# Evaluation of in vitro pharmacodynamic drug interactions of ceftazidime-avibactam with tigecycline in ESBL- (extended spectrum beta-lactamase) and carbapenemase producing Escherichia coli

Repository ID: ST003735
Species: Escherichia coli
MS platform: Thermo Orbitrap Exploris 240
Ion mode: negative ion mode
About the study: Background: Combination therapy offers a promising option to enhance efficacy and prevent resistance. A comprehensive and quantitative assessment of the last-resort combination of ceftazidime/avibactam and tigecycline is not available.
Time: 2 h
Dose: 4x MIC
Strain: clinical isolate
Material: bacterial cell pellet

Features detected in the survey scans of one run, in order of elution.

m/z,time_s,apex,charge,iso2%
275.2228,47,3.9e5,-,-
63.8082,47,3.7e5,-,-
345.2288,47,3.5e5,-,-
507.4420,47,3.5e5,-,-
183.0108,47,3.2e5,-,-
459.2787,47,2.9e5,-,-
323.1687,48,5.5e5,-,-
353.2008,48,4.5e5,-,-
337.1846,48,3.8e5,-,-
397.2266,48,3.8e5,-,-
301.1659,48,2.9e5,-,-
277.1844,48,5.1e5,-,-
314.1679,48,4.2e5,-,-
197.1184,48,3.9e5,-,-
309.1531,48,3.2e5,-,-
361.2237,48,3.0e5,-,-
393.2680,48,3.0e5,-,-
389.2187,48,2.0e5,-,-
225.1862,49,2.2e6,1,-
199.0169,49,2.2e6,-,-
83.0584,49,1.2e6,-,-
759.5171,49,8.4e5,1,-
120.9013,49,6.6e5,-,-
283.2279,49,6.3e5,-,-
705.4704,49,5.3e5,-,-
99.0452,49,5.2e5,-,-
731.4861,49,4.8e5,-,-
303.1815,49,3.9e5,-,-
80.0551,49,3.9e5,-,-
253.2714,49,3.9e5,-,-
771.5167,49,3.7e5,-,-
405.2134,49,2.5e5,-,-
717.4706,49,1.7e6,1,-
79.9438,49,1.3e6,-,-
761.5332,49,8.2e5,1,-
211.1705,49,6.7e5,-,-
295.2278,49,6.3e5,-,-
82.8345,49,4.1e5,-,-
169.0871,49,3.7e5,-,-
195.0776,49,3.1e5,-,-
85.9490,49,2.7e5,-,-
329.2337,49,2.7e5,-,-
313.2750,49,2.6e5,-,-
369.3017,49,1.8e5,-,-
257.1759,49,1.7e5,-,-
239.1291,50,1.8e6,-,-
255.1968,50,1.6e6,-,-
299.2592,50,1.3e6,1,-
665.4393,50,7.9e5,1,-
201.0139,50,5.0e5,-,-
80.0553,50,4.2e5,-,-
277.1805,50,3.8e5,-,-
707.4860,50,3.7e5,-,-
83.1699,50,3.4e5,-,-
735.4815,50,3.2e5,1,-
763.5124,50,3.1e5,1,-
223.1341,50,2.7e5,-,-
359.2081,50,2.6e5,-,-
299.2227,50,2.4e5,-,-
285.1344,50,2.2e5,-,-
487.3639,50,2.0e5,-,-
269.2123,51,1.8e6,1,-
271.2279,51,1.3e6,1,-
305.1608,51,7.7e5,-,-
722.5031,51,6.5e5,-,-
195.1392,51,6.4e5,-,-
363.2031,51,5.4e5,-,-
313.2386,51,3.6e5,-,-
375.2030,51,3.0e5,-,-
319.1763,51,2.9e5,-,-
225.1134,51,2.7e5,-,-
267.1965,51,2.7e5,-,-
761.4970,51,2.3e5,-,-
313.2023,51,2.1e5,-,-
379.2340,51,2.0e5,-,-
297.1706,51,1.8e5,-,-
82.9460,51,1.6e5,-,-
291.1452,51,1.6e5,-,-
153.0922,51,1.6e5,-,-
489.3254,51,1.5e5,-,-
211.0978,51,1.4e5,-,-
155.0715,51,1.4e6,1,-
113.0609,51,1.2e6,-,-
183.1392,51,6.4e5,-,-
311.1866,51,5.5e5,-,-
317.1607,51,4.9e5,-,-
321.1556,51,4.6e5,-,-
241.1810,51,4.5e5,-,-
247.1917,51,3.8e5,-,-
285.2436,51,3.7e5,-,-
283.1916,51,3.7e5,-,-
259.1551,51,3.6e5,-,-
311.2230,51,3.2e5,-,-
137.0610,51,3.2e5,-,-
321.1920,51,3.1e5,-,-
257.1395,51,3.0e5,-,-
253.1810,51,3.0e5,-,-
315.2542,51,3.0e5,-,-
229.1447,51,2.7e5,-,-
195.1028,51,2.6e5,-,-
87.0088,51,2.6e5,-,-
252.0736,51,2.4e5,-,-
95.0503,51,2.3e5,-,-
303.1451,51,2.3e5,-,-
251.1291,51,2.3e5,-,-
275.1502,51,1.9e5,-,-
243.1602,51,1.7e5,-,-
245.1396,51,1.6e5,-,-
281.1759,51,1.6e5,-,-
331.1765,51,1.3e5,-,-
207.1392,51,1.2e5,-,-
151.0402,51,1.0e5,-,-
241.1083,52,7.0e5,-,-
277.1447,52,5.6e5,-,-
236.0963,52,4.4e5,-,-
379.1979,52,4.3e5,-,-
229.1810,52,3.7e5,-,-
97.0660,52,3.6e5,-,-
257.2123,52,3.1e5,-,-
289.1658,52,2.7e5,-,-
243.1240,52,2.3e5,-,-
305.1972,52,2.2e5,-,-
279.0908,52,2.0e5,-,-
391.1984,52,1.9e5,-,-
299.1865,52,1.9e5,-,-
345.1924,52,1.9e5,-,-
298.0248,52,1.9e5,-,-
261.1344,52,1.5e5,-,-
273.1345,52,1.5e5,-,-
333.1922,52,1.3e5,-,-
91.0302,52,1.3e5,-,-
247.1554,52,1.2e5,-,-
251.1655,52,1.1e5,-,-
291.2176,52,1.0e5,-,-
309.1707,53,1.0e6,-,-
269.1396,53,1.0e6,-,-
227.1654,53,6.9e5,-,-
76.4999,53,6.9e5,-,-
236.1055,53,6.6e5,-,-
728.5230,53,6.6e5,1,-
169.1236,53,6.2e5,-,-
243.1967,53,4.3e5,-,-
255.1604,53,2.3e5,-,-
79.3906,53,2.3e5,-,-
269.1760,53,2.1e5,-,-
730.5392,53,2.1e5,-,-
329.1526,53,1.5e5,-,-
231.1240,53,1.0e5,-,-
231.1603,53,1.0e5,-,-
702.5074,53,2.2e6,-,-
483.2731,53,2.1e6,1,4
686.4760,53,1.8e6,1,-
660.4607,53,1.6e6,1,-
209.1548,53,1.0e6,1,-
213.1498,53,9.7e5,1,-
101.0609,53,9.3e5,-,-
242.1764,53,6.9e5,1,-
155.1079,53,4.7e5,-,-
266.0784,53,3.5e5,-,-
700.4915,53,3.4e5,1,-
177.0923,53,3.3e5,-,-
201.1134,53,3.0e5,-,-
215.1654,53,2.9e5,-,-
185.1185,53,2.6e5,-,-
187.1341,53,2.5e5,-,-
495.2727,53,2.2e5,-,-
315.1816,53,2.1e5,-,-
241.1446,53,2.1e5,-,-
343.2131,53,2.0e5,-,-
79.6145,53,2.0e5,-,-
201.1498,53,1.9e5,-,-
215.1290,53,1.8e5,-,-
251.0593,53,1.8e5,-,-
285.2072,53,1.6e5,-,-
109.0408,53,1.3e5,-,-
134.8663,53,1.3e5,-,-
71.0139,53,1.3e5,-,-
181.0985,53,1.2e5,-,-
249.1133,54,1.4e6,-,-
275.1402,54,7.6e5,-,-
464.2786,54,7.4e5,-,-
342.2402,54,5.2e5,1,-
424.2475,54,5.0e5,-,-
263.1290,54,3.9e5,-,-
674.4761,54,3.2e5,-,-
169.0984,54,2.9e5,-,-
313.0996,54,2.8e5,-,-
354.2039,54,2.5e5,-,-
173.1184,54,2.4e5,-,-
186.1137,54,1.8e5,-,-
266.0744,54,1.3e5,-,-
416.3751,54,1.3e5,-,-
125.9004,54,1.1e5,-,-
200.9995,54,1.0e5,-,-
221.8006,54,8.6e4,-,-
136.8629,54,8.4e4,-,-
634.4452,54,5.8e5,1,-
691.5109,54,4.2e5,1,-
632.4292,54,1.9e5,-,-
434.7601,54,1.5e5,-,-
